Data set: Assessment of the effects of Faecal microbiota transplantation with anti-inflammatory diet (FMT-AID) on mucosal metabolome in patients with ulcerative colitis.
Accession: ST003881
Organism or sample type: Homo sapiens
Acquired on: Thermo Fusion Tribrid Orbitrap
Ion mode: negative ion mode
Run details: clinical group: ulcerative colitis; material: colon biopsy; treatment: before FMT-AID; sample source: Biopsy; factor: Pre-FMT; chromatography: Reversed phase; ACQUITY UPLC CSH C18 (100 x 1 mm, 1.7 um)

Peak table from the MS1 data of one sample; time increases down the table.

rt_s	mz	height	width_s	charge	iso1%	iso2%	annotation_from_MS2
110	128.035	1.2e7	16	1	6	1	C5H6NO3-
110	205.840	2.6e6	12	-	-	-
110	207.837	2.4e6	12	1	2	30
110	185.994	7.0e5	16	1	5	31
110	214.988	6.2e5	11	-	-	-
110	87.009	3.9e5	190	-	-	-
112	221.852	9.7e5	7	1	24	101
112	225.017	5.4e5	11	1	7	-
112	225.846	2.7e5	7	-	-	-
113	215.869	5.2e5	25	-	-	-
113	217.866	3.2e5	27	-	-	-
115	288.878	1.7e6	9	1	3	93
115	255.823	1.3e6	9	-	-	-
115	257.820	1.2e6	9	-	-	-
115	292.872	4.9e5	9	-	-	-
115	259.817	3.7e5	9	-	-	-
117	151.026	2.2e7	7	1	5	-
117	89.024	5.9e6	9	-	-	-
117	116.929	4.2e6	18	-	-	-
117	117.929	4.8e5	170	-	-	-
117	208.985	3.2e5	9	-	-	-
117	249.003	2.9e5	11	-	-	-
117	152.023	2.8e5	11	-	-	-
117	280.069	2.8e5	9	1	11	-
119	115.921	9.9e5	14	-	-	-
119	214.022	5.6e5	11	-	-	-
119	160.936	5.5e5	32	-	-	-
119	250.952	3.0e5	11	-	-	-
119	196.023	3.0e5	14	-	-	-	C6H7NNaO5-
121	191.020	1.0e6	23	-	-	-	Citric acid, C6H8O7 [M-H]-
122	279.040	7.2e6	16	1	10	32
122	117.019	4.8e6	7	1	4	1
122	372.106	1.6e6	11	1	14	2
122	180.067	1.3e6	14	-	-	-
122	395.097	8.4e5	9	1	13	-
122	383.123	2.7e5	11	1	21	-	Tyrosine, C9H11NO3 [2M+Na-2H]-
124	116.929	3.9e6	11	-	-	-
124	361.090	1.6e6	11	1	12	2
124	341.040	1.1e6	14	1	9	-
124	360.999	7.9e5	16	1	7	2
124	341.031	7.2e5	16	1	8	4
124	248.054	4.1e5	16	1	8	-	C10H11NNaO5-
124	424.137	2.9e5	11	1	19	-
126	243.063	1.7e7	16	1	10	1
126	289.068	1.3e7	16	1	11	1
126	89.024	5.0e6	46	-	-	-
126	333.095	5.6e5	18	1	12	-	C12H17N2O9-
128	306.059	1.2e7	20	1	10	2
128	117.019	3.7e6	7	-	-	-
129	311.050	9.2e5	16	1	9	-
129	115.921	9.1e5	9	-	-	-
129	302.046	4.1e5	18	1	9	5
129	359.074	3.8e5	16	1	14	-
129	387.986	3.3e5	14	1	9	-
129	144.923	2.9e5	142	-	-	-
131	115.004	5.8e5	11	-	-	-
137	91.004	1.8e6	43	-	-	-
137	96.960	1.0e6	64	-	-	-
140	130.051	1.1e6	7	1	5	-
140	115.004	1.1e6	9	-	-	-
140	130.087	3.2e5	17	1	5	-
142	146.966	1.2e6	17	-	-	-
142	191.020	8.1e5	21	-	-	-	Citric acid, C6H8O7 [M-H]-
143	116.928	3.2e6	7	-	-	-
143	189.041	4.0e5	17	1	7	-	C7H9O6-
149	115.921	9.1e5	82	-	-	-
149	160.935	5.6e5	9	-	-	-
150	115.004	1.3e6	10	1	5	-
154	115.004	1.2e6	12	1	5	-
156	323.029	1.8e6	105	1	10	-
159	160.935	5.6e5	82	-	-	-
161	350.110	1.5e6	91	-	-	-	C13H20NO10-
161	383.115	3.8e5	23	1	13	4	S-adenosylhomocysteine, C14H20N6O5S [M-H]-
170	89.024	3.9e6	24	-	-	-
175	103.040	2.7e5	16	-	-	-
176	611.146	3.2e6	43	1	25	7
176	116.928	2.9e6	14	-	-	-
176	633.128	5.7e5	43	1	21	7
182	404.179	3.0e5	26	1	15	-	C15H26N5O8-
190	89.024	3.4e6	9	-	-	-
196	89.024	3.4e6	14	-	-	-
199	116.928	2.8e6	7	-	-	-
203	116.928	2.8e6	19	-	-	-
203	91.004	1.8e6	36	-	-	-
204	190.928	2.9e5	92	-	-	-
209	89.024	3.4e6	7	-	-	-
213	89.024	3.3e6	14	-	-	-
213	207.931	6.9e5	96	-	-	-
215	112.986	1.1e6	108	-	-	-	C2F3O2-
215	174.956	5.5e5	108	1	3	-
215	145.931	3.1e5	106	-	-	-
217	89.024	3.3e6	7	-	-	-
217	235.926	1.3e6	94	-	-	-
217	239.903	2.9e5	91	-	-	-
218	116.928	2.7e6	9	-	-	-
220	89.024	3.3e6	17	-	-	-
220	91.004	1.8e6	18	-	-	-
224	91.004	1.7e6	17	-	-	-
224	312.096	9.3e5	10	1	12	-
229	362.051	1.4e6	44	1	11	-
232	347.040	6.9e6	26	-	-	-	Inosine-5'-monophosphate, C10H13N4O8P [M-H]-
232	346.057	9.7e5	32	1	10	-	3'-AMP, C10H14N5O7P [M-H]-
232	369.022	6.0e5	24	1	9	-
234	267.073	3.0e6	5	-	-	-
236	116.928	2.7e6	12	-	-	-
237	335.062	2.0e6	11	1	11	1
237	267.083	2.9e5	7	-	-	-
239	267.074	4.8e7	7	1	12	1
239	535.156	5.6e6	7	1	24	3	C20H23N8O10-
239	330.070	1.6e6	11	1	10	1	C10H12N5O8-
239	303.051	1.4e6	11	1	11	32
239	550.167	1.1e6	7	1	20	-
239	557.138	8.1e5	7	1	16	-	C20H22N8NaO10-
239	615.122	5.8e5	11	1	21	4
239	411.997	4.7e5	11	1	15	-
239	326.057	4.4e5	9	1	11	4
239	365.042	3.8e5	11	1	12	-
239	135.031	3.6e5	11	1	5	-
239	803.238	3.2e5	7	-	-	-
239	365.051	3.2e5	11	1	9	-
239	571.133	2.8e5	7	1	19	29	C20H24ClN8O10-
241	282.085	5.3e6	7	1	11	1
241	350.073	3.1e5	9	1	10	-
243	131.035	2.4e6	5	1	5	-
245	131.035	2.1e6	5	1	6	-
246	320.063	3.9e6	26	1	12	2	C11H14NO10-
246	302.052	1.5e6	26	1	10	-	C11H12NO9-
246	342.045	6.7e5	17	1	11	-	C11H13NNaO10-
246	627.088	2.8e5	10	1	18	-
252	116.928	2.8e6	12	-	-	-
252	89.024	2.7e6	14	-	-	-
252	91.004	1.8e6	14	-	-	-
252	429.127	1.6e6	7	1	16	-
252	115.921	1.0e6	40	-	-	-
252	348.044	7.4e5	16	-	-	-
252	174.956	5.4e5	16	1	3	-
252	369.022	5.4e5	14	1	10	-
252	100.934	3.0e5	143	-	-	-
257	91.003	1.3e6	12	-	-	-
259	190.928	3.5e5	23	-	-	-
260	365.136	5.5e5	9	1	16	-
262	116.928	2.9e6	52	-	-	-
262	89.024	2.7e6	40	-	-	-
262	548.104	6.4e5	7	1	17	-
262	160.935	4.2e5	7	-	-	-
264	116.928	9.7e5	9	-	-	-
265	164.071	2.3e6	10	1	10	-	C9H11NO2 [M-H]-
265	232.059	7.0e5	10	1	11	-	C9H11NO2 [M-H+HCOONa]-
271	91.003	1.4e6	14	-	-	-
271	283.068	4.9e5	10	1	10	-
276	587.126	6.4e5	7	1	19	-
276	571.131	4.8e5	7	-	-	-
281	392.120	8.0e5	29	-	-	-	C15H22NO11-
288	235.926	5.8e5	23	-	-	-
290	89.024	2.1e6	12	-	-	-
298	91.003	1.8e6	40	-	-	-
304	218.103	3.0e6	7	1	9	-
304	286.091	2.9e5	7	-	-	-	C10H17NNaO7-
305	89.024	1.7e6	10	-	-	-
309	115.921	1.1e6	24	-	-	-
314	415.232	4.7e5	10	1	18	-	C17H31N6O6-
317	572.116	3.1e5	33	1	20	4	C19H23N7O12P-
319	207.931	3.2e5	172	-	-	-
321	91.004	1.8e6	31	-	-	-
321	112.986	1.1e6	14	-	-	-
324	117.055	1.1e6	5	1	6	-
328	203.083	1.3e6	9	1	12	-	C11H11N2O2-
328	271.070	9.4e5	7	1	12	-	C12H12N2NaO4-
330	145.051	5.4e5	7	-	-	-
333	344.041	2.8e5	61	1	10	-
335	186.056	5.3e5	9	1	11	-	C11H8NO2-
337	115.921	1.5e6	10	-	-	-
340	240.994	1.0e6	9	1	6	-
342	190.051	1.3e6	9	-	-	-	C10H8NO3-
342	651.098	3.4e5	83	1	20	5
343	112.986	1.3e6	17	-	-	-
343	181.051	4.4e5	9	1	9	-	C9H9O4-
356	190.052	4.4e6	14	1	8	-	C10H8NO3-
356	253.047	6.6e5	10	1	10	-
359	160.040	1.4e6	9	1	9	-
359	204.030	1.0e6	7	1	11	-	C10H6NO4-
359	684.305	3.7e5	9	1	32	5	C29H46N7O10S-
361	190.054	3.3e5	5	-	-	-	C10H8NO3-
363	89.024	1.3e6	31	-	-	-
366	416.216	1.4e6	10	1	19	2	C17H30N5O7-
368	259.130	8.0e5	7	1	11	3	C11H19N2O5-
368	137.024	6.6e5	9	1	7	-
375	112.986	1.6e6	36	-	-	-	C2F3O2-
378	392.121	5.7e5	54	1	16	-	C15H22NO11-
380	235.926	8.4e5	165	-	-	-
382	91.004	2.1e6	66	1	3	-
383	112.986	1.7e6	12	1	2	-
389	115.921	1.8e6	10	-	-	-
389	293.115	3.1e5	9	1	13	-
390	116.928	2.9e6	85	-	-	-
390	174.956	9.3e5	232	-	-	-
392	221.947	6.0e5	206	-	-	-
394	144.923	3.7e5	198	-	-	-
395	146.966	5.2e5	118	-	-	-
401	121.029	4.7e5	12	1	8	-
